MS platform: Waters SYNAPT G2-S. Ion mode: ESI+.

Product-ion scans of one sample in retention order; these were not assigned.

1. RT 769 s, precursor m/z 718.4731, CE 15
strong (>30%): 566.334 584.497 635.906 631.044 128.926 423.763 656.411 553.269 604.376 594.126 657.885 573.108 472.304 147.103 623.051 524.399 496.312 437.747 184.077 612.290 463.279 600.373 89.063 446.889 672.089 709.441 177.116 435.933

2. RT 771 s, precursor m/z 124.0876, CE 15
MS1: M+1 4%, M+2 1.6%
strong (>30%): 79.907 124.085 72.026 61.991 104.062 57.915 75.070 58.948 75.945 80.910 106.007 50.068 76.928 111.974 110.083 64.982 98.858 101.923 111.097
medium (5-30%): 55.922 93.109 118.145 70.931 62.956 117.931 64.904 53.003 110.985

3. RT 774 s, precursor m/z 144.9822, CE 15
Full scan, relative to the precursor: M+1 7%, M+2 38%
strong (>30%): 103.956
medium (5-30%): 71.072 106.064 133.071 62.928 105.954 143.074 140.978

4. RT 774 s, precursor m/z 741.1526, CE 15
strong (>30%): 357.719 625.642 424.757 478.299 630.723 732.443 694.425 602.915 647.044 621.391 295.179 573.891 713.815 373.658 561.361 682.451 368.199 627.730 432.248 726.490 333.141 593.826 728.440 328.208 543.329 657.212 549.322 166.090

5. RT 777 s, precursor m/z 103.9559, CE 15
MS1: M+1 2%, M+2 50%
strong (>30%): 94.551 72.064

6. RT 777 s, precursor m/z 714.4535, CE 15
strong (>30%): 588.618 639.201 500.612 511.320 525.135 273.190 687.936 608.127 613.523 583.370 518.838 598.864 612.393 363.903 709.437 650.080 661.741 549.497 519.301 665.733 423.758 706.100 89.060 511.412 596.132 496.561 674.424 101.060

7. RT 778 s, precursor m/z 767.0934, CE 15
strong (>30%): 523.560 566.345 461.040 611.876 690.237 711.657 406.914 592.624 758.735 591.001 587.856 705.190 705.934 548.899 691.092 709.932 715.450 609.324 611.828 593.281 59.050 461.279 584.107 557.482 616.367
medium (5-30%): 561.360 625.530 724.694

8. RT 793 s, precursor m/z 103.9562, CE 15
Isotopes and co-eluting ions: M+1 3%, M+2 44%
strong (>30%): 79.746

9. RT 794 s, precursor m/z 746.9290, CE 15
strong (>30%): 408.909 716.940 694.178 389.737 625.516 636.397 717.944 501.306 591.623 676.919 735.063 537.358 681.935 716.681 734.121 548.013 503.978 654.392 716.101 737.351 743.644 77.921 598.884 87.046 384.956 490.296
medium (5-30%): 522.994 400.766

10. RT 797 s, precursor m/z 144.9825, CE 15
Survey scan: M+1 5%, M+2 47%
strong (>30%): 103.956 105.955
medium (5-30%): 133.094 94.067 106.959 115.051 124.041 133.074 106.067 121.964 64.928 62.930 65.028 143.071
weak (<5%): 106.955

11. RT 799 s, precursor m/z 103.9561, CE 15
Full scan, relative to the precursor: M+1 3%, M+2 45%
strong (>30%): 52.900 91.882 64.993 96.932 81.092 59.925 59.036 99.948 55.935 89.968 78.069 70.028 88.019 99.050 79.893
medium (5-30%): 63.004 89.081 83.090 69.988 97.052 52.903 84.870 79.939 85.927 60.896 65.071 77.974 84.043

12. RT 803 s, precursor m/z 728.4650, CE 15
strong (>30%): 707.637 712.236 719.183 724.124 705.026 724.565 591.517 711.328 715.780 710.725 453.281 700.854 703.727 714.044 718.458 572.019 719.675 714.710 720.892 725.010
medium (5-30%): 544.001 721.311 717.724 597.373 720.007 717.261

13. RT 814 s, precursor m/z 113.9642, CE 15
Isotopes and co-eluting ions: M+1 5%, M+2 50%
strong (>30%): 88.225 110.002 102.955 75.161
medium (5-30%): 55.467 72.938

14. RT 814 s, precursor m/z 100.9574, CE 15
strong (>30%): 51.092 93.918

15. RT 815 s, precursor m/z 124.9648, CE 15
strong (>30%): 115.740 69.334 84.938 105.374 62.256

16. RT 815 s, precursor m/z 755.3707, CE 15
strong (>30%): 179.213 84.045 682.589 746.375 159.092 704.683 683.096 747.356 717.365 751.122 221.080 84.084 645.644 689.023 705.341 741.698 110.073 71.074 575.384 606.774 166.100 534.293 184.074 747.340 419.714 88.037 503.256 727.392

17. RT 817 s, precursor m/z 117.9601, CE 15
strong (>30%): 71.881 82.907 71.961 50.996 70.055 87.904 61.018 90.933 87.962 112.059 101.036
medium (5-30%): 78.956 98.006 71.031 94.078 59.933 65.067 54.079 85.114 95.924 116.140 83.914 52.074 64.966 84.924 60.957 85.869 109.909

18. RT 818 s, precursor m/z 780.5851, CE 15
strong (>30%): 372.148 199.162 777.196 363.229 352.074 675.383 711.650 382.922 683.773 779.003
medium (5-30%): 334.678 513.232 687.222 472.240 716.037 343.195 562.368 442.846 711.465 619.522 110.070 605.297 372.177 480.251 580.212 599.497 137.026 537.898

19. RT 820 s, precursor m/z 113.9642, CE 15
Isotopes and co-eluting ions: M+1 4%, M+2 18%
strong (>30%): 75.987 50.900 72.876
medium (5-30%): 75.010 63.036 68.903 88.065 75.101 54.080 70.993 99.993 98.059 78.889 93.098 109.045 61.014 72.087 103.857 106.848

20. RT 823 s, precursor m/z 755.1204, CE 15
strong (>30%): 344.360 690.341 748.373 96.056 587.622 606.327 406.127 531.645 110.072 677.293 450.170 373.661 511.710 616.541 316.100 434.158 451.447 708.611 596.599 641.578 242.984 211.796 647.573 226.890 259.123 400.203 556.583 710.340

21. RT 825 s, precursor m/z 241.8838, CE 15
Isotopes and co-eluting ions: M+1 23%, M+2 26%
strong (>30%): 84.079 148.901 172.867 140.877 157.876 117.919 53.956 167.930
medium (5-30%): 118.946 106.084 232.012 113.938 219.266 101.056 142.931 150.983 174.898 204.824 105.038 185.995 159.844 222.890 155.045 160.007 187.948 226.233 154.883 130.031

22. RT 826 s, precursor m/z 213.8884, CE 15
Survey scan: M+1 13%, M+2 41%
strong (>30%): 208.099 96.961 131.931 149.151 130.898 101.941 133.928
medium (5-30%): 184.111 179.066 85.947 135.872 92.902 95.046 90.902 116.930 108.915 151.983 172.991 116.060 114.015 133.932

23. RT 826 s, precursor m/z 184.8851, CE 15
strong (>30%): 179.983 102.954 101.951 99.971 141.069 98.961 136.992
medium (5-30%): 122.943 146.899 139.986 84.961 102.961 84.944

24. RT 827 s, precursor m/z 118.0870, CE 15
strong (>30%): 92.051 55.122

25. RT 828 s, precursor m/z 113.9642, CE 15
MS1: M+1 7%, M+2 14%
strong (>30%): 55.036 56.065 72.938 63.035 89.992 61.032
medium (5-30%): 108.087 77.914 53.990 72.947 96.014 73.015 87.950

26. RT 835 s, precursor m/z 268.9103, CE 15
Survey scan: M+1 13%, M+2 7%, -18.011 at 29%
strong (>30%): 149.905 132.906 251.066 130.909 184.943 264.795 158.892 110.956 140.870 167.872 261.121 187.213 193.870 158.947 161.871 155.885 264.800 108.976 214.801 183.953 185.912 235.826 124.877 170.833 212.943
medium (5-30%): 167.910 114.917 166.927

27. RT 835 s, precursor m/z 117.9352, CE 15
strong (>30%): 77.979

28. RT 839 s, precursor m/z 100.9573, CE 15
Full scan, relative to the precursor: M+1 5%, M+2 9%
strong (>30%): 97.918 97.877

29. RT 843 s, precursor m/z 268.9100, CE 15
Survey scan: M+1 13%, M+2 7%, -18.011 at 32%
strong (>30%): 132.902 155.860 166.938 201.069 130.912 124.880 139.891 210.872 181.851
medium (5-30%): 90.987 223.885 141.959 148.927 128.872 92.972 218.936 130.013 151.914 140.877 146.919 168.868 137.870 149.906 139.866 189.861 231.866 115.043 132.909

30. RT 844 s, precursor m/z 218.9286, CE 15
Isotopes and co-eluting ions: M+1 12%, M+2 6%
strong (>30%): 136.919 118.921 133.917 159.028 92.052 115.052 69.047 94.945 141.012
medium (5-30%): 196.964 212.921 148.887 202.078 133.912 151.921 116.934 143.905 96.957 132.906 118.915
